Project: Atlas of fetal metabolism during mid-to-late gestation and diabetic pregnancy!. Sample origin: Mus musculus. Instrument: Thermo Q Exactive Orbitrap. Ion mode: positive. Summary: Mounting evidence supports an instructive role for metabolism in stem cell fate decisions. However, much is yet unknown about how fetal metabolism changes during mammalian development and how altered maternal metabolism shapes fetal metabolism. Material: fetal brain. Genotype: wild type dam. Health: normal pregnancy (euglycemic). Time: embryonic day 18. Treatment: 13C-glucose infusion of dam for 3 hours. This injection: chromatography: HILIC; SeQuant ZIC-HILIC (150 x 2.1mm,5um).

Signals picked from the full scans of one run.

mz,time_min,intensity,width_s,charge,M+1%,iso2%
94.933,18.93,2.3e4,24,-,-,-
424.809,18.93,2.2e4,28,-,-,-
416.739,18.93,2.1e4,24,-,-,-
724.677,18.93,2.0e4,24,1,68,49
844.616,18.93,1.9e4,35,-,-,-
222.901,18.93,1.9e4,27,-,-,-
806.661,18.93,1.8e4,28,-,-,-
706.704,18.93,1.8e4,34,-,-,-
160.906,18.93,1.7e4,31,-,-,-
420.749,18.93,1.5e4,31,-,-,-
782.615,18.93,1.5e4,35,-,-,-
778.606,18.93,1.5e4,55,-,-,-
798.589,18.93,1.4e4,55,-,-,-
178.846,18.93,1.3e4,17,-,-,-
741.655,18.93,1.2e4,41,-,-,-
236.836,18.93,1.2e4,13,-,-,-
611.700,18.93,1.2e4,45,-,-,-
811.611,18.93,1.1e4,38,-,-,-
81.988,18.93,1.1e4,17,-,-,-
698.633,18.93,1.1e4,52,-,-,-
220.863,18.93,1.0e4,21,-,-,-
664.677,18.93,1.0e4,52,-,-,-
160.892,18.93,9.9e3,27,-,-,-
342.826,18.93,9.6e3,17,-,-,-
764.632,18.93,9.0e3,28,-,-,-
800.621,18.93,8.8e3,38,-,-,-
842.609,18.93,8.8e3,42,-,-,-
166.085,18.93,6.6e3,35,-,-,-
476.741,18.99,9.9e4,52,-,-,-
316.783,18.99,8.2e4,24,-,-,-
638.697,18.99,7.7e4,55,-,-,-
198.922,18.99,7.3e4,58,-,-,-
538.741,18.99,6.7e4,31,-,-,-
414.741,18.99,5.1e4,24,-,-,-
640.695,18.99,4.2e4,55,1,31,46
176.868,18.99,4.1e4,24,-,-,-
462.765,18.99,3.5e4,28,-,-,-
676.652,18.99,3.4e4,55,-,-,-
576.697,18.99,3.0e4,52,-,-,-
738.651,18.99,2.6e4,52,-,-,-
678.651,18.99,2.2e4,52,1,33,47
153.957,18.99,2.0e4,96,-,-,-
98.926,18.99,1.8e4,31,-,-,-
578.695,18.99,1.7e4,31,-,-,-
280.826,18.99,1.7e4,28,-,-,-
216.908,18.99,1.7e4,75,-,-,-
356.775,18.99,1.6e4,28,-,-,-
944.572,18.99,1.5e4,35,-,-,-
740.651,18.99,1.5e4,55,-,-,-
372.750,18.99,1.4e4,24,-,-,-
176.885,18.99,1.4e4,28,-,-,-
598.678,18.99,1.4e4,58,-,-,-
876.564,18.99,1.3e4,48,-,-,-
380.781,18.99,1.3e4,21,-,-,-
436.723,18.99,1.2e4,24,-,-,-
710.656,18.99,1.2e4,31,-,-,-
351.097,18.99,1.2e4,34,-,-,-
649.687,18.99,1.1e4,45,-,-,-
318.782,18.99,1.1e4,21,-,-,-
178.864,18.99,1.1e4,17,-,-,-
250.006,18.99,1.1e4,69,-,-,-
898.545,18.99,1.0e4,45,-,-,-
792.633,18.99,1.0e4,35,-,-,-
610.700,18.99,1.0e4,38,-,-,-
703.668,18.99,1.0e4,31,-,-,-
800.586,18.99,9.9e3,52,-,-,-
719.642,18.99,9.5e3,21,-,-,-
180.877,18.99,9.4e3,14,-,-,-
780.607,18.99,8.8e3,38,-,-,-
718.643,18.99,8.4e3,28,-,-,-
808.658,18.99,7.9e3,28,-,-,-
401.118,18.99,7.6e3,17,-,-,-
783.646,18.99,7.5e3,21,-,-,-
900.541,18.99,7.1e3,21,-,-,-
277.093,19.04,7.7e4,86,1,13,14
860.590,19.04,2.3e4,48,1,42,75
776.608,19.04,1.9e4,52,-,-,-
822.634,19.04,1.8e4,52,-,-,-
742.654,19.04,1.7e4,31,-,-,-
245.978,19.04,1.6e4,38,-,-,-
498.723,19.04,1.6e4,52,-,-,-
711.655,19.04,1.4e4,28,-,-,-
840.608,19.04,1.4e4,17,-,-,-
960.546,19.04,1.2e4,48,-,-,-
669.665,19.04,1.2e4,48,-,-,-
878.563,19.04,1.2e4,45,-,-,-
691.678,19.04,1.1e4,31,-,-,-
112.931,19.04,1.1e4,38,-,-,-
668.664,19.04,1.1e4,28,-,-,-
750.641,19.04,1.1e4,38,-,-,-
176.906,19.04,1.1e4,17,-,-,-
599.710,19.04,1.0e4,42,-,-,-
699.665,19.04,9.6e3,42,-,-,-
180.985,19.04,8.8e3,21,-,-,-
802.623,19.04,8.4e3,21,-,-,-
752.645,19.04,8.2e3,28,-,-,-
880.563,19.04,6.6e3,17,-,-,-
838.608,19.10,1.5e4,55,-,-,-
692.678,19.10,1.5e4,45,1,48,-
250.092,19.10,1.1e4,65,-,-,-
